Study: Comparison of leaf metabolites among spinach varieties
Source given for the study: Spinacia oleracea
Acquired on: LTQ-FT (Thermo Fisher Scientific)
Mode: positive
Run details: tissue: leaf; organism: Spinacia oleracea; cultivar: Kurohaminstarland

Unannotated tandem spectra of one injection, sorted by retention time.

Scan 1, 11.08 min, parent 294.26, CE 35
249.13|100  276.16|4

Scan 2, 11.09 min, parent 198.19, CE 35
69.23|51  72.39|22  81.32|61  83.31|95  93.24|59  95.26|37  97.19|100  100.24|38  107.31|52  111.33|31  114.34|25  121.27|48  128.22|26  180.12|74

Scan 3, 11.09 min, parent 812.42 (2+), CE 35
666.44|14  667.53|18  680.51|51  681.36|56  723.08|9  724.03|11  737.02|72  737.82|100  738.47|29  789.54|38  794.82|11  1165.52|15  1166.50|18  1167.52|19

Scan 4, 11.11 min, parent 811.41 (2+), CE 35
666.36|15  680.37|48  723.01|14  727.77|4  736.90|100  737.89|5  788.34|12  788.97|4  793.49|8  1066.48|6  1164.69|7  1165.54|11  1166.60|4  1222.56|5

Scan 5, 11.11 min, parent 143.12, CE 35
69.22|2  71.28|2  97.21|5  102.23|10  115.13|4  122.03|3  122.74|5  125.22|100  134.19|2

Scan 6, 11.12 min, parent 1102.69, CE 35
339.15|6  485.15|20  486.26|20  505.31|7  607.28|8  608.31|9  647.28|15  648.30|15  665.17|31  666.22|100  893.30|14  971.38|12  1044.46|28  1084.44|35

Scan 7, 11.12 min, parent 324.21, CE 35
212.21|4  268.16|100

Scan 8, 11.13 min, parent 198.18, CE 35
69.32|44  81.30|41  83.32|99  93.32|47  95.31|46  97.31|100  100.31|31  107.16|71  111.32|31  114.25|41  121.29|59  128.28|31  163.14|30  180.13|75

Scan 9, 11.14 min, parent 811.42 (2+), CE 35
666.29|18  680.18|49  681.01|14  722.71|14  728.05|7  736.43|22  737.05|100  788.53|23  793.52|8  1066.47|7  1164.64|9  1165.49|19  1166.48|6  1222.55|8

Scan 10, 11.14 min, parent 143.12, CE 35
71.38|2  97.20|6  101.30|3  102.25|8  115.27|5  122.62|6  125.12|100  131.37|2

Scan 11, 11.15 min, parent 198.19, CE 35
69.27|42  79.28|30  81.30|53  83.31|100  93.24|51  95.22|35  97.23|90  100.27|35  107.26|61  111.18|37  114.36|33  121.28|58  128.25|42  180.17|59

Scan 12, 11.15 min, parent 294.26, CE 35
173.08|3  249.04|100  276.17|3

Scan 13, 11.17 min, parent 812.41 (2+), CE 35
667.16|15  680.16|20  681.09|43  681.94|11  723.72|11  728.68|6  736.98|46  737.90|100  789.25|26  794.61|15  1165.56|8  1166.50|10  1167.52|13  1224.59|7

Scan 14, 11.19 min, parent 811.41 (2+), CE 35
666.56|15  680.20|53  680.89|16  722.92|20  727.72|5  736.74|100  737.48|32  788.48|23  793.64|9  1066.43|8  1164.52|9  1165.56|18  1166.72|5  1222.55|9

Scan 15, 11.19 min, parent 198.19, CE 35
69.26|43  81.30|50  83.29|100  93.32|44  95.24|56  97.25|100  100.30|30  107.24|46  111.26|30  114.27|46  121.20|50  125.28|27  163.17|25  180.11|58

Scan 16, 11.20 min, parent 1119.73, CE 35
608.97|100

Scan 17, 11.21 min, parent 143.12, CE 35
71.17|2  97.23|6  102.17|9  115.30|4  122.08|2  122.79|6  125.17|100

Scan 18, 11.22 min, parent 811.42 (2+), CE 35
666.42|18  680.21|56  681.04|15  722.77|13  728.14|9  736.74|100  737.48|30  788.35|19  788.98|10  793.51|14  1066.51|9  1164.49|9  1165.48|20  1222.50|6

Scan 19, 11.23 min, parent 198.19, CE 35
69.27|45  79.30|25  81.32|43  83.28|94  93.19|40  95.33|41  97.27|100  100.39|20  107.12|60  111.34|36  114.31|43  121.30|62  125.14|33  180.15|51

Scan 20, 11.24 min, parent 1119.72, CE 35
1055.76|100

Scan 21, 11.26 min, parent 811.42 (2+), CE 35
665.85|8  666.49|15  680.19|50  680.89|20  722.82|12  723.45|8  736.70|100  737.44|35  788.51|24  793.80|8  1066.52|7  1164.42|8  1165.51|17  1222.53|7

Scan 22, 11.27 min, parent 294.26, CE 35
249.01|100  276.11|2

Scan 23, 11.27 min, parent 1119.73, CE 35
594.80|100  683.40|36  806.37|17

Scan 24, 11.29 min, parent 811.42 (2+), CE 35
666.25|14  680.39|47  722.77|7  723.51|4  728.00|6  736.97|100  788.46|20  793.56|9  1065.44|4  1066.42|8  1164.64|10  1165.52|13  1166.48|6  1222.54|6

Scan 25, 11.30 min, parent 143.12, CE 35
57.29|2  97.20|8  102.17|13  115.20|4  122.03|7  122.72|4  125.17|100

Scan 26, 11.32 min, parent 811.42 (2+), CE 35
666.18|15  666.97|8  680.17|51  680.94|19  722.94|15  728.14|6  736.76|100  737.53|26  788.58|20  793.56|9  1066.52|8  1164.63|8  1165.54|19  1222.61|8

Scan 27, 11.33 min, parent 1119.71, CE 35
760.25|23  1075.28|100

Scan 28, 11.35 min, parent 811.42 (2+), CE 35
666.52|15  680.22|54  681.00|17  722.77|16  723.53|6  728.07|7  736.77|100  737.45|38  788.39|24  1066.39|7  1164.56|11  1165.47|18  1166.55|5  1222.53|10

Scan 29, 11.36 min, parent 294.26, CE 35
173.00|2  249.12|100

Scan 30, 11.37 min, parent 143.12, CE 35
71.28|3  97.23|6  101.44|2  102.14|11  115.25|6  122.66|7  125.15|100

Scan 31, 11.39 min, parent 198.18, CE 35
69.30|53  79.24|29  81.28|58  83.40|55  93.28|63  95.30|56  97.24|100  100.22|44  107.19|60  111.27|34  114.32|40  121.27|57  128.29|37  180.11|64

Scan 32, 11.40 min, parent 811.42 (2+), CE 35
666.41|12  680.22|37  680.99|10  722.70|9  723.53|4  736.89|100  737.88|4  788.48|16  793.48|10  1066.49|6  1164.62|8  1165.53|13  1166.54|5  1222.48|5

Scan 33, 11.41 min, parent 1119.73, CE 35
485.22|67  820.48|100  887.57|25

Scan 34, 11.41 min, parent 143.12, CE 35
71.26|2  97.19|4  101.38|2  102.23|10  115.20|4  122.14|3  122.76|3  125.15|100

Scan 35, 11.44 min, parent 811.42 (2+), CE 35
666.24|11  680.23|48  680.94|13  722.76|15  723.46|5  736.93|100  788.50|17  793.35|5  1065.40|5  1066.44|5  1164.63|9  1165.56|15  1166.51|5  1222.45|8

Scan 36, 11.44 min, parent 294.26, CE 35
249.03|100  276.15|3

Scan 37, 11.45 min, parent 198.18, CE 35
69.34|62  81.19|66  83.23|100  93.30|59  95.24|59  97.35|89  100.19|39  107.28|62  111.26|46  114.32|46  121.30|77  128.25|32  180.06|57  181.10|44

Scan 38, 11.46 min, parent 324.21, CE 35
212.18|3  268.18|100

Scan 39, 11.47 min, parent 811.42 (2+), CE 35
666.38|18  680.21|60  680.94|22  723.20|14  728.03|9  736.75|100  737.43|30  788.53|25  793.58|12  1066.49|9  1164.60|8  1165.52|19  1166.55|7  1222.56|7

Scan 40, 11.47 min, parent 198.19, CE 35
69.32|45  81.21|58  83.19|100  93.26|31  95.29|51  97.28|78  100.27|26  107.25|45  111.30|24  114.25|34  121.22|45  125.20|23  180.14|72  181.23|33

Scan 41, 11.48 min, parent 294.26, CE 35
173.05|2  249.03|100  276.13|3

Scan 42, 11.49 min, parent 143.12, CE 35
97.27|6  102.22|8  115.23|4  122.61|8  125.18|100  131.42|2

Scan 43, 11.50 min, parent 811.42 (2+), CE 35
666.22|13  680.21|56  680.96|17  722.94|17  728.42|5  736.82|100  737.52|22  788.43|17  793.69|9  1066.45|7  1164.52|9  1165.52|17  1166.51|6  1222.52|8

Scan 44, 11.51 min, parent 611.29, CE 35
195.07|12  236.15|10  366.31|12  367.31|13  370.14|10  397.22|38  398.25|85  399.31|84  436.34|10  438.17|13  448.29|26  449.19|67  450.17|100  579.30|43

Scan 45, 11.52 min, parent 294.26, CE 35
249.03|100  276.10|2

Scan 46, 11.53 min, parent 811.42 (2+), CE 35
666.13|14  666.97|7  680.16|45  680.93|17  722.89|17  736.74|100  737.45|29  788.52|18  793.61|15  1066.42|9  1164.46|8  1165.51|17  1166.58|8  1222.57|5

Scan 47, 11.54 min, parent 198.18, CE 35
69.35|44  81.37|44  83.30|75  93.30|39  95.26|46  97.31|100  100.26|26  107.20|55  111.20|45  114.30|27  121.29|55  128.32|25  180.17|42  181.22|25

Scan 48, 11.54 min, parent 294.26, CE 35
173.10|2  249.07|100  276.22|3

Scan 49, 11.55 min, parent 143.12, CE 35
97.23|5  102.14|8  115.31|4  121.95|3  122.76|8  125.23|100

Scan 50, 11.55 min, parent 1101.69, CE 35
339.11|9  485.28|13  486.35|30  536.32|8  633.17|14  647.40|33  648.32|22  665.21|54  666.19|100  834.81|8  876.41|8  892.53|8  1044.52|33  1084.57|55

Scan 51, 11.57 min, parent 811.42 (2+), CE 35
666.28|14  679.79|14  680.45|55  722.77|15  723.62|7  736.78|100  737.49|30  788.30|14  788.97|8  793.54|7  1066.49|8  1164.59|8  1165.50|18  1222.51|7

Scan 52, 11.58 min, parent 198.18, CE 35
69.28|42  81.29|52  83.31|85  93.35|35  95.21|55  97.18|100  100.30|37  107.16|56  109.26|23  111.37|37  114.24|29  121.23|59  128.36|34  180.09|71

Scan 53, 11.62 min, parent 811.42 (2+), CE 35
666.24|13  679.91|19  680.54|54  723.03|18  728.08|8  736.79|100  737.49|34  788.50|25  793.37|9  1066.40|11  1164.50|6  1165.49|17  1166.61|6  1222.54|9

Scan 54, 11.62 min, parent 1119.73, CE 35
877.41|100

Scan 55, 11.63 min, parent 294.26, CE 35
173.22|3  249.03|100  276.12|5  285.10|2

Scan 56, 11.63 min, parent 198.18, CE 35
69.26|63  79.19|27  81.20|62  83.34|100  93.14|61  95.32|56  97.28|100  100.08|51  107.27|67  111.32|53  114.28|44  121.20|68  128.33|36  180.19|63

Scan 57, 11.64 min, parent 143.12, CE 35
71.37|2  97.20|6  102.25|6  115.17|3  122.04|3  122.68|5  125.16|100

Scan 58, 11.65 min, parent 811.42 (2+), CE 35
666.23|16  680.22|52  681.00|13  722.77|15  723.50|6  728.07|7  736.70|100  737.39|41  788.23|14  788.98|9  793.77|12  1066.44|8  1164.61|11  1165.56|19

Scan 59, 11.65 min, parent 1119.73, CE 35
1101.52|100

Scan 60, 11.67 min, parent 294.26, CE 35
173.12|3  249.03|100  276.18|5
